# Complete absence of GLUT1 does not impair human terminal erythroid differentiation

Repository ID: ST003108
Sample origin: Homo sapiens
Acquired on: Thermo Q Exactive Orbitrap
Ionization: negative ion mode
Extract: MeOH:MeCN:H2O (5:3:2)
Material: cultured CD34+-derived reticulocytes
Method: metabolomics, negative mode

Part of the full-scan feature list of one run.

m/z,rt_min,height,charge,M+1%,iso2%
195.9752,0.59,6.6e4,-,-,-
174.9456,0.59,6.5e4,-,-,-
96.9679,0.60,3.1e7,-,-,-
78.9573,0.60,6.5e6,-,-,-
132.0287,0.60,3.1e6,1,3,-
132.9448,0.60,3.0e6,-,-,-
154.9269,0.60,1.5e6,-,-,-
290.0878,0.60,1.3e6,1,12,-
135.0284,0.60,6.6e5,-,-,-
149.0442,0.60,6.2e5,-,-,-
162.8412,0.60,5.2e5,-,-,-
156.9240,0.60,5.0e5,-,-,-
164.8383,0.60,4.9e5,-,-,-
162.0395,0.60,4.0e5,-,-,-
195.0500,0.60,3.8e5,-,-,-
326.0645,0.60,2.4e5,-,-,-
136.9162,0.60,2.0e5,-,-,-
105.0177,0.60,1.7e5,-,-,-
128.8906,0.60,1.7e5,-,-,-
102.0544,0.60,1.7e5,-,-,-
308.0984,0.60,1.6e5,-,-,-
140.9744,0.60,1.0e5,-,-,-
176.0553,0.60,9.5e4,-,-,-
168.8308,0.60,8.8e4,-,-,-
163.0600,0.60,7.8e4,-,-,-
304.0609,0.60,7.5e4,-,-,-
92.9264,0.60,2.5e7,-,-,-
94.9234,0.60,1.7e7,-,-,-
268.8006,0.60,3.4e6,-,-,-
145.0605,0.60,2.7e6,1,5,-
152.8823,0.60,2.0e6,-,-,-
150.8853,0.60,2.0e6,-,-,-
108.9004,0.60,1.6e6,-,-,-
210.8415,0.60,1.3e6,-,-,-
128.0338,0.60,1.2e6,1,6,-
110.8974,0.60,1.1e6,-,-,-
212.8385,0.60,5.9e5,-,-,-
253.0859,0.60,5.1e5,1,10,-
104.0337,0.60,4.1e5,-,-,-
131.0447,0.60,3.3e5,-,-,-
224.8185,0.60,3.0e5,-,-,-
287.0518,0.60,2.4e5,-,-,-
130.8877,0.60,2.4e5,-,-,-
111.0184,0.60,2.3e5,-,-,-
166.8593,0.60,2.1e5,-,-,-
347.0394,0.60,1.9e5,-,-,-
204.0036,0.60,1.8e5,-,-,-
232.0821,0.60,1.4e5,-,-,-
200.0551,0.60,1.1e5,-,-,-
334.1252,0.60,8.8e4,-,-,-
306.0761,0.61,5.7e6,1,11,4
328.0582,0.61,8.7e5,1,9,-
104.9522,0.61,6.5e5,-,-,-
226.8156,0.61,3.8e5,-,-,-
203.0196,0.61,3.6e5,-,-,-
386.0168,0.61,3.2e5,-,-,-
116.9270,0.61,2.6e5,-,-,-
344.0321,0.61,2.2e5,-,-,-
377.0852,0.61,2.1e5,-,-,-
220.8703,0.61,1.8e5,-,-,-
401.9906,0.61,1.3e5,-,-,-
148.9787,0.61,9.3e4,-,-,-
272.0886,0.61,9.3e4,-,-,-
379.0822,0.61,7.6e4,-,-,-
215.0320,0.62,1.5e7,1,7,33
89.0228,0.62,5.5e6,1,4,-
102.9552,0.62,1.9e6,-,-,-
116.9709,0.62,1.4e6,-,-,-
118.9680,0.62,3.8e5,-,-,-
353.0084,0.62,3.4e5,-,-,-
74.0231,0.62,2.9e5,-,-,-
146.9817,0.62,2.7e5,-,-,-
355.0053,0.62,2.1e5,-,-,-
368.9823,0.62,1.9e5,-,-,-
218.8733,0.62,1.7e5,-,-,-
228.9023,0.62,1.5e5,-,-,-
370.9792,0.62,1.4e5,-,-,-
410.9668,0.62,1.4e5,-,-,-
412.9640,0.62,1.4e5,-,-,-
164.9557,0.62,1.3e5,-,-,-
184.9588,0.62,1.3e5,-,-,-
205.0167,0.62,1.3e5,-,-,-
428.9380,0.62,1.2e5,-,-,-
162.9112,0.62,1.1e5,-,-,-
242.9181,0.62,1.0e5,-,-,-
198.9744,0.62,9.4e4,-,-,-
322.0690,0.62,9.4e4,-,-,-
197.0599,0.62,9.1e4,-,-,-
174.9300,0.62,9.0e4,-,-,-
161.9927,0.62,8.2e4,-,-,-
302.8350,0.62,7.9e4,-,-,-
230.8993,0.62,7.8e4,-,-,-
244.9148,0.62,7.1e4,-,-,-
120.9263,0.62,6.9e4,-,-,-
256.9337,0.62,6.9e4,-,-,-
244.8765,0.62,6.8e4,-,-,-
396.0453,0.62,6.5e4,-,-,-
295.0496,0.62,5.0e6,1,8,36
311.0238,0.62,1.3e6,1,6,40
79.9558,0.62,1.0e6,-,-,-
